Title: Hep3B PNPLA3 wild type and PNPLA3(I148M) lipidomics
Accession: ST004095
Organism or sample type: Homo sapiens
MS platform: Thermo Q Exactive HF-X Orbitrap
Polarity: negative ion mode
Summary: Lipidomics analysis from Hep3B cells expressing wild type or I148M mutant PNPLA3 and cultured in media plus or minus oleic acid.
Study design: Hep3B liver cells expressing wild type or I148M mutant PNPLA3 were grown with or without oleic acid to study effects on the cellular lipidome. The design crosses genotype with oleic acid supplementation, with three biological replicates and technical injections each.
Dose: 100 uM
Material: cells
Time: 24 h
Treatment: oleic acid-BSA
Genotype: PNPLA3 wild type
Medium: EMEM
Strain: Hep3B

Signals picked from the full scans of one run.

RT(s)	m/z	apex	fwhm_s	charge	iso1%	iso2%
862	988.580	1.6e5	17	1	82	-
862	786.527	1.6e5	9	-	-	-
862	743.604	1.3e5	18	-	-	-
862	688.589	1.1e5	7	-	-	-
862	825.651	9.3e4	6	-	-	-
862	936.550	8.9e4	6	-	-	-
862	991.633	8.1e4	4	-	-	-
862	866.001	6.8e4	6	-	-	-
862	890.564	6.1e4	11	-	-	-
863	906.545	2.4e5	8	1	52	-
863	214.135	1.4e5	222	-	-	-
863	1672.248	1.2e5	8	-	-	-
864	900.530	2.0e5	10	1	48	-
864	1595.197	1.3e5	8	-	-	-
864	832.161	1.2e5	6	-	-	-
864	946.586	1.1e5	29	-	-	-
864	302.828	8.6e4	9	-	-	-
865	1646.232	2.6e5	14	1	90	68
865	832.701	2.5e5	27	1	49	-
865	1584.193	2.2e5	7	1	101	45
865	1542.144	1.3e5	3	1	88	-
865	848.594	1.3e5	13	-	-	-
865	710.650	1.3e5	14	-	-	-
865	884.559	1.2e5	7	-	-	-
865	1644.271	1.0e5	17	-	-	-
865	1561.189	9.0e4	11	-	-	-
865	647.466	6.8e4	53	-	-	-
865	214.661	5.4e4	5	-	-	-
866	1620.214	2.4e5	23	1	108	56
866	1673.248	1.1e5	13	-	-	-
867	1516.131	1.9e5	7	1	140	59
867	208.152	9.2e4	23	-	-	-
867	214.656	8.4e4	13	-	-	-
867	1689.205	6.8e4	15	-	-	-
867	854.531	6.7e4	9	-	-	-
867	397.369	5.9e4	19	-	-	-
868	795.637	3.0e5	18	1	75	-
868	832.515	2.4e5	27	-	-	-
868	1626.164	1.2e5	13	1	101	-
868	947.589	8.9e4	27	-	-	-
868	745.176	7.9e4	9	-	-	-
868	214.433	2.4e5	21	-	-	-
868	849.598	1.8e5	25	1	50	-
868	1506.144	1.5e5	14	1	72	-
868	1600.149	1.4e5	7	1	90	-
868	750.512	1.4e5	6	-	-	-
868	1643.268	1.1e5	17	-	-	-
868	925.653	8.9e4	18	-	-	-
868	208.157	7.9e4	21	-	-	-
869	828.516	1.7e5	7	1	55	-
869	1555.213	1.7e5	7	1	88	-
869	738.671	1.6e5	9	-	-	-
869	948.516	1.4e5	8	-	-	-
869	612.558	1.4e5	8	-	-	-
869	1512.096	1.2e5	6	-	-	-
869	796.567	9.4e4	5	-	-	-
869	839.655	9.4e4	23	-	-	-
869	739.658	7.9e4	4	-	-	-
869	302.833	7.7e4	10	-	-	-
870	799.608	2.4e5	33	-	-	-
870	807.558	1.1e5	6	-	-	-
870	1567.152	8.0e4	4	-	-	-
870	294.179	6.8e4	19	-	-	-
871	888.573	2.8e5	9	1	65	-
871	858.546	2.6e5	5	-	-	-
871	833.038	1.2e5	11	-	-	-
871	942.500	1.1e5	8	-	-	-
871	916.570	1.0e5	31	-	-	-
871	727.648	9.4e4	24	-	-	-
871	280.983	6.8e4	24	-	-	-
872	694.600	1.8e5	7	-	-	-
872	836.618	1.8e5	24	-	-	-
872	821.543	7.6e4	4	-	-	-
872	248.953	6.2e4	5	-	-	-
873	1449.842	1.8e5	7	-	-	-
873	910.641	1.0e5	7	-	-	-
873	1451.847	9.2e4	4	-	-	-
873	779.563	7.7e4	15	-	-	-
873	824.582	6.0e4	13	-	-	-
874	962.566	2.6e5	29	1	49	-
874	1148.766	2.1e5	6	1	54	-
874	1335.852	1.1e5	6	1	104	-
874	870.621	7.8e4	16	-	-	-
874	791.564	7.8e4	11	-	-	-
874	833.166	5.0e4	5	-	-	-
874	1688.200	4.8e4	10	-	-	-
875	794.632	2.8e5	38	-	-	-
875	1262.759	1.5e5	7	1	68	-
875	1096.856	1.4e5	20	-	-	-
875	903.603	7.7e4	12	-	-	-
875	777.634	1.8e5	34	-	-	-
875	890.592	1.2e5	12	1	62	-
876	917.576	6.5e4	16	-	-	-
876	1617.250	4.2e4	12	-	-	-
876	716.523	4.0e4	12	-	-	-
877	1036.570	1.5e5	22	-	-	-
877	688.589	1.3e5	7	-	-	-
877	1030.553	1.0e5	16	-	-	-
877	756.577	6.2e4	8	-	-	-
877	1166.526	4.6e4	18	-	-	-
877	685.590	4.1e4	16	-	-	-
877	841.623	4.0e4	16	-	-	-
878	777.549	5.9e4	14	-	-	-
878	1062.585	5.3e4	13	-	-	-
878	900.524	3.7e4	14	-	-	-
879	810.529	6.7e4	23	-	-	-
879	898.581	6.3e4	10	1	48	-
879	796.646	5.5e4	10	-	-	-
879	934.655	5.0e4	18	-	-	-
879	985.565	4.4e4	7	-	-	-
880	581.138	4.1e4	24	-	-	-
881	214.436	8.7e4	7	-	-	-
881	708.615	7.7e4	8	-	-	-
881	765.564	6.5e4	8	-	-	-
881	764.560	6.3e4	6	-	-	-
881	930.546	5.3e4	5	-	-	-
881	830.548	3.9e4	5	-	-	-
882	826.640	2.3e5	9	1	46	-
882	778.636	9.7e4	32	1	28	-
882	868.607	9.1e4	17	-	-	-
882	1037.574	7.8e4	19	-	-	-
882	650.573	5.6e4	6	-	-	-
882	907.550	5.2e4	8	-	-	-
882	853.660	4.3e4	5	-	-	-
883	897.632	2.3e5	17	1	57	22
883	862.559	1.9e5	7	1	48	-
883	769.621	1.1e5	19	-	-	-
883	872.564	6.7e4	48	-	-	-
883	1104.557	6.6e4	18	-	-	-
883	668.584	5.2e4	5	-	-	-
883	894.626	4.9e4	8	-	-	-
883	776.602	4.9e4	6	-	-	-
883	718.563	4.8e4	4	-	-	-
883	677.512	4.0e4	6	-	-	-
883	326.187	4.0e4	25	-	-	-
883	482.336	3.8e4	7	-	-	-
883	864.574	1.4e5	11	1	53	-
883	1164.762	1.4e5	6	1	63	31
883	892.606	9.0e4	13	1	58	-
883	883.626	7.8e4	16	-	-	-
883	629.443	4.6e4	12	-	-	-
883	239.129	4.1e4	33	-	-	-
883	239.059	4.1e4	7	-	-	-
884	1098.540	5.2e4	17	-	-	-
884	869.610	5.2e4	10	-	-	-
884	959.602	4.2e4	12	-	-	-
885	1423.827	1.6e5	6	1	71	31
885	1397.851	1.0e5	7	1	90	60
885	1309.835	8.4e4	7	1	49	-
885	666.510	8.2e4	38	-	-	-
885	1321.325	7.7e4	7	1	112	-
885	232.931	4.9e4	34	-	-	-
885	215.092	3.8e4	22	-	-	-
886	223.028	5.1e4	7	-	-	-
886	1389.313	5.0e4	7	1	123	-
886	965.620	5.0e4	17	1	79	-
886	796.638	3.6e4	15	-	-	-
887	882.624	1.5e5	20	-	-	-
887	624.557	1.4e5	8	1	40	-
887	692.545	1.0e5	10	1	53	-
887	1325.325	5.7e4	8	-	-	-
887	932.561	4.1e4	24	-	-	-
887	832.150	3.6e4	5	-	-	-
888	1168.757	1.6e5	6	1	68	-
888	986.714	6.3e4	11	-	-	-
888	1221.798	5.3e4	13	-	-	-
889	732.555	1.6e5	9	1	54	19
889	829.603	8.3e4	15	-	-	-
889	1249.815	6.1e4	5	-	-	-
890	680.546	5.6e4	5	-	-	-
890	1100.707	5.2e4	9	1	89	-
890	952.620	4.4e4	27	-	-	-
891	876.625	1.2e5	7	1	43	27
891	612.558	5.8e4	6	-	-	-
892	987.719	5.3e4	8	-	-	-
892	275.076	4.3e4	24	-	-	-
893	472.082	3.7e4	22	-	-	-
893	803.590	4.2e4	7	-	-	-
894	230.931	4.1e4	21	-	-	-
894	1002.711	4.1e4	7	1	76	-
894	202.939	4.0e4	17	-	-	-
895	1219.804	1.2e5	7	1	78	-
895	811.582	9.3e4	33	-	-	-
895	1173.800	6.7e4	7	1	81	-
895	595.325	4.3e4	14	-	-	-
896	676.589	1.8e5	6	1	47	17
896	407.169	9.3e4	17	-	-	-
896	876.689	6.0e4	14	1	42	-
896	685.506	4.4e4	16	-	-	-
896	359.071	4.1e4	34	-	-	-
896	1308.734	3.9e4	8	-	-	-
897	815.604	2.0e5	38	-	-	-
897	300.096	1.1e5	31	-	-	-
897	219.878	7.5e4	18	-	-	-
897	657.475	6.9e4	21	1	48	-
897	1097.859	5.7e4	12	-	-	-
897	202.928	5.6e4	50	-	-	-
897	221.878	4.7e4	17	-	-	-
898	1132.771	2.4e5	7	1	73	27
898	1095.853	1.8e5	12	-	-	-
